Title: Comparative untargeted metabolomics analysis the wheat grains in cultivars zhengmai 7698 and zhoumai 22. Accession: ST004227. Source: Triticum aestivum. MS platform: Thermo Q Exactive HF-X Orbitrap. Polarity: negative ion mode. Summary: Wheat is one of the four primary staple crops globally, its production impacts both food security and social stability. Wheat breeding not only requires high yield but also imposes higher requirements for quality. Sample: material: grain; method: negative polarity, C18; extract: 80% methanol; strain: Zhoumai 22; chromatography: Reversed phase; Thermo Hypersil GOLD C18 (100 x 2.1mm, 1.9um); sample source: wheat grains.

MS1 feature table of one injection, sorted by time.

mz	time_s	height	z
563.014	382	1.6e6	-
425.253	382	8.7e6	1
423.287	382	7.5e6	1
465.209	382	6.8e6	1
373.163	382	5.9e6	-
455.014	382	5.5e6	-
211.134	382	5.0e6	-
233.116	382	3.6e6	-
519.027	382	3.6e6	-
283.061	382	3.5e6	-
485.025	382	2.9e6	-
463.002	382	2.8e6	-
457.011	382	2.6e6	-
441.018	382	2.6e6	-
443.167	382	2.5e6	-
533.006	382	2.5e6	-
579.029	382	2.4e6	-
527.015	382	2.4e6	-
485.005	382	2.4e6	-
209.118	382	2.3e6	-
561.038	382	2.3e6	-
499.003	382	2.2e6	-
475.002	382	2.2e6	-
491.034	382	2.1e6	-
493.240	382	1.9e6	-
412.986	382	1.9e6	-
513.036	382	1.9e6	-
443.033	382	1.8e6	-
559.022	382	1.7e6	-
553.012	382	1.7e6	-
180.989	382	1.7e6	-
521.024	382	1.7e6	-
356.980	382	1.7e6	-
593.046	382	1.6e6	-
383.032	382	1.5e6	-
465.054	382	1.5e6	-
439.039	382	1.4e6	-
575.015	382	1.4e6	-
379.001	383	4.7e6	-
363.007	383	4.5e6	-
435.008	383	4.1e6	-
439.002	383	3.8e6	-
375.007	383	3.7e6	-
350.989	383	3.6e6	-
515.015	383	3.5e6	-
313.275	383	3.5e6	-
409.012	383	3.3e6	-
477.018	383	3.2e6	-
467.014	383	3.2e6	-
285.207	383	3.1e6	-
425.005	383	3.0e6	-
443.015	383	3.0e6	-
235.134	383	3.0e6	-
503.015	383	2.9e6	-
289.181	383	2.8e6	-
452.999	383	2.8e6	-
340.985	383	2.8e6	-
533.043	383	2.7e6	-
360.992	383	2.7e6	-
467.034	383	2.6e6	-
209.129	383	2.5e6	-
432.992	383	2.5e6	-
468.993	383	2.5e6	-
535.022	383	2.4e6	-
466.996	383	2.4e6	-
398.989	383	2.4e6	-
517.011	383	2.1e6	-
523.002	383	2.1e6	-
392.206	383	2.0e6	-
433.029	383	2.0e6	-
493.031	383	1.9e6	-
543.047	383	1.9e6	-
422.989	383	1.7e6	-
185.118	383	1.6e6	-
448.986	383	1.6e6	-
349.200	383	1.6e6	-
595.021	383	1.6e6	-
505.030	383	1.5e6	-
320.979	383	1.5e6	-
495.046	383	1.4e6	-
505.011	384	3.7e6	-
311.259	384	3.3e6	-
392.999	384	3.1e6	-
461.006	384	2.8e6	-
501.000	384	2.8e6	-
437.005	384	2.7e6	-
509.024	384	2.3e6	-
442.996	384	2.2e6	-
705.371	384	2.2e6	-
478.996	384	1.8e6	-
334.978	384	1.8e6	-
427.234	384	1.7e6	-
366.983	384	1.6e6	-
351.088	384	1.6e6	-
503.034	384	1.3e6	-
543.318	384	3.7e6	-
547.022	384	3.4e6	-
551.035	384	3.0e6	-
430.996	384	3.0e6	-
404.998	384	2.7e6	-
461.024	384	2.4e6	-
545.025	384	2.3e6	-
583.042	384	2.3e6	-
525.019	384	2.2e6	-
611.036	384	2.0e6	-
543.009	384	1.9e6	-
601.184	384	1.9e6	-
475.039	384	1.5e6	-
547.059	384	1.5e6	-
423.237	385	6.4e6	-
251.093	385	5.7e6	-
341.062	385	5.4e6	-
487.021	385	4.7e6	-
501.036	385	3.4e6	-
447.008	385	3.3e6	-
529.031	385	3.2e6	-
749.361	385	2.9e6	-
389.291	385	2.8e6	-
273.075	385	2.7e6	-
439.020	385	2.6e6	-
499.021	385	2.6e6	-
451.021	385	2.3e6	-
531.008	385	2.1e6	-
476.999	385	1.9e6	-
541.032	385	1.9e6	-
409.049	385	1.8e6	-
565.051	385	1.7e6	-
480.992	385	1.5e6	-
541.011	385	1.5e6	-
491.224	385	1.4e6	-
585.018	385	1.4e6	-
493.050	385	1.4e6	-
519.008	385	1.4e6	-
589.032	385	1.3e6	-
473.005	385	3.8e6	-
179.107	385	3.2e6	-
419.014	385	3.0e6	-
475.021	385	2.7e6	-
456.992	385	2.3e6	-
565.012	385	2.2e6	-
400.986	385	1.8e6	-
429.250	385	1.6e6	-
555.316	385	1.5e6	-
445.183	385	1.5e6	-
426.983	385	1.4e6	-
362.970	386	9.2e6	-
355.211	386	5.2e6	-
296.978	386	3.7e6	-
490.996	386	2.2e6	-
195.139	386	5.6e6	-
487.328	386	5.2e6	1
394.995	386	3.5e6	-
314.143	386	2.5e6	-
298.977	386	2.1e6	-
611.306	386	1.4e6	-
261.111	387	8.3e6	1
251.126	387	5.0e6	-
589.324	387	2.8e6	-
567.316	387	2.5e6	-
392.980	387	1.8e6	-
539.015	387	1.5e6	-
255.066	388	9.2e6	-
229.144	388	8.9e6	-
485.312	388	8.2e6	1
553.300	388	2.6e6	-
223.134	388	2.5e6	-
329.099	388	2.3e6	-
464.999	388	2.3e6	-
507.008	388	1.8e6	-
499.040	388	1.6e6	-
427.002	388	2.7e6	-
569.025	388	2.5e6	-
479.015	388	2.5e6	-
249.077	388	2.3e6	-
497.006	388	2.0e6	-
597.019	388	1.9e6	-
487.002	388	1.8e6	-
453.036	388	1.3e6	-
547.350	389	5.8e6	1
396.992	389	3.0e6	-
401.023	389	2.5e6	-
473.025	389	2.0e6	-
424.986	389	2.0e6	-
505.339	389	1.8e6	-
735.383	389	1.4e6	-
567.008	389	1.4e6	-
419.266	389	1.4e6	-
563.036	389	1.3e6	-
223.028	389	9.1e6	-
355.001	389	4.7e6	-
177.091	389	3.6e6	-
469.011	389	2.5e6	-
388.986	389	2.0e6	-
531.028	389	1.9e6	-
601.032	389	1.8e6	-
338.234	389	1.4e6	-
358.131	389	1.4e6	-
691.392	389	1.3e6	-
663.361	390	2.7e6	-
341.197	390	2.4e6	-
511.021	390	2.2e6	-
509.006	390	1.7e6	-
529.011	390	1.7e6	-
455.033	390	1.5e6	-
375.265	391	5.9e6	1
239.060	391	4.8e6	-
537.018	391	3.1e6	-
488.999	391	2.3e6	-
344.115	391	2.0e6	-
393.276	391	1.9e6	-
359.281	391	1.6e6	-
236.979	391	1.4e6	-
615.049	391	1.4e6	-
575.014	391	1.3e6	-
502.995	391	1.4e6	-
470.989	392	1.4e6	-
333.169	392	9.0e6	1
401.156	392	2.0e6	-
349.200	392	1.6e6	-
423.287	393	7.6e6	1
267.197	393	3.5e6	-
256.192	393	2.6e6	-
571.311	393	2.2e6	-
209.129	393	2.0e6	-
315.158	393	1.6e6	-
394.976	394	2.7e6	-
373.307	394	2.4e6	-
444.993	394	2.1e6	-
555.008	394	1.9e6	-
173.118	394	1.8e6	-
293.213	394	1.7e6	-
515.186	394	1.4e6	-
377.281	394	4.1e6	-
330.982	394	2.7e6	-
237.150	394	2.0e6	-
512.999	394	1.7e6	-
417.229	394	1.6e6	-
649.381	394	1.5e6	-
397.167	394	1.4e6	-
505.339	395	1.9e6	-
265.148	395	1.5e6	-
615.007	395	1.3e6	-
373.045	395	1.3e6	-
514.285	396	7.3e6	1
289.181	396	5.1e6	-
331.153	396	3.9e6	-
377.159	396	3.1e6	-
425.303	396	2.7e6	-
361.286	396	9.4e6	1
381.226	396	5.6e6	-
268.192	396	3.0e6	-
353.234	396	2.0e6	-
449.214	396	1.3e6	-
291.197	397	3.1e6	-
255.079	397	3.0e6	-
185.118	397	2.2e6	-
487.237	397	2.1e6	-
445.182	398	4.8e6	-
209.118	398	4.7e6	-
211.134	398	1.3e6	-
236.105	398	9.0e6	-
347.184	398	7.4e6	1
331.189	398	4.9e6	-
220.147	398	3.2e6	-
513.170	398	2.8e6	-
581.158	398	1.8e6	-
429.151	398	1.3e6	-
361.164	399	6.8e6	1
221.155	399	5.9e6	1
239.129	399	3.2e6	-
549.018	399	1.8e6	-
587.015	399	1.4e6	-
619.021	399	1.4e6	-
307.117	399	1.4e6	-
187.133	399	6.5e6	-
195.139	399	4.2e6	-
255.121	399	4.1e6	-
661.032	399	1.6e6	-
447.198	400	3.2e6	-
515.186	400	1.8e6	-
269.046	401	4.8e6	-
301.121	401	1.9e6	-
327.088	401	1.7e6	-
329.174	401	6.0e6	1
443.167	401	2.8e6	-
223.134	401	2.5e6	-
343.249	401	2.0e6	-
511.154	401	2.0e6	-
437.216	401	1.5e6	-
369.229	402	4.1e6	-
352.250	402	2.1e6	-
243.160	404	9.4e6	1
412.967	404	7.8e6	-
459.203	404	6.5e6	1
265.142	404	5.6e6	-
346.975	404	2.1e6	-
287.187	404	1.8e6	-
531.354	404	1.3e6	-
526.833	404	5.3e6	-
331.249	404	3.7e6	-
528.831	404	2.6e6	-
524.835	404	2.6e6	-
431.265	405	4.8e6	1
293.213	406	2.4e6	-
390.240	407	3.0e6	-
283.061	407	2.7e6	-
349.200	407	2.7e6	-
227.165	407	1.8e6	-
377.281	408	2.2e6	-
328.221	408	1.3e6	-
295.192	408	5.7e6	1
270.208	409	4.4e6	-
287.127	409	2.2e6	-
249.150	409	2.1e6	-
373.308	409	2.0e6	-
255.066	409	1.7e6	-
291.161	409	2.5e6	-
361.286	410	8.6e6	1
425.303	410	2.4e6	-
353.114	411	2.3e6	-
349.215	411	4.0e6	1
417.203	411	3.8e6	-
315.254	411	2.3e6	-
232.984	412	2.1e6	-
267.160	412	1.8e6	-
187.133	413	1.9e6	-
397.260	414	2.2e6	-
387.275	414	3.2e6	1
245.082	415	9.6e6	1
517.201	415	6.8e6	1
585.189	415	3.8e6	1
653.177	415	2.3e6	-
295.228	415	1.7e6	-
443.197	415	1.5e6	-
371.197	415	1.4e6	-
721.164	415	1.4e6	-
511.184	415	1.3e6	-
371.244	415	1.3e6	-
277.142	416	1.6e6	-
323.223	416	1.4e6	-
251.165	417	1.9e6	-
366.265	418	2.3e6	-
417.073	418	1.5e6	-
341.270	419	6.0e6	1
409.257	419	2.0e6	-
501.307	419	1.6e6	-
257.176	421	3.0e6	-
279.158	421	2.1e6	-
237.117	422	3.9e6	-
447.198	422	3.7e6	1
333.205	422	3.6e6	1
515.186	422	2.5e6	1
583.173	422	1.5e6	-
462.964	424	6.7e6	1
543.297	424	6.4e6	1
395.205	424	2.1e6	-
498.290	424	4.6e6	1
313.079	424	2.3e6	-
269.131	424	1.8e6	-
396.972	424	1.4e6	-
243.196	426	3.3e6	1
417.229	427	4.5e6	1
264.991	427	2.3e6	-
396.243	427	1.7e6	-
439.211	427	1.6e6	-
537.272	427	2.1e6	1
293.176	428	3.7e6	1
371.292	430	2.5e6	1
353.234	430	2.3e6	1
515.185	430	2.6e6	1
583.173	430	1.5e6	1
293.212	431	2.6e6	1
277.181	431	2.6e6	-
325.238	431	1.5e6	-
288.085	431	3.2e6	-
356.073	431	2.0e6	-
523.268	431	1.3e6	-
335.221	432	8.3e6	1
183.138	432	3.4e6	-
282.981	432	1.7e6	-
371.197	432	1.6e6	-
449.214	433	9.2e6	1
517.201	433	5.9e6	1
295.228	433	3.8e6	1
585.189	433	3.7e6	1
397.191	433	2.7e6	1
653.177	433	1.9e6	1
413.255	433	1.4e6	-
849.514	433	2.8e6	1
185.078	433	1.4e6	-
277.145	434	2.3e6	1
407.280	435	2.9e6	1
365.270	436	5.5e6	1
433.257	436	1.4e6	-
596.321	437	2.6e6	1
449.231	437	2.3e6	1
580.326	437	3.3e6	1
520.305	437	1.3e6	1
201.113	438	2.9e6	-
247.170	438	2.9e6	1
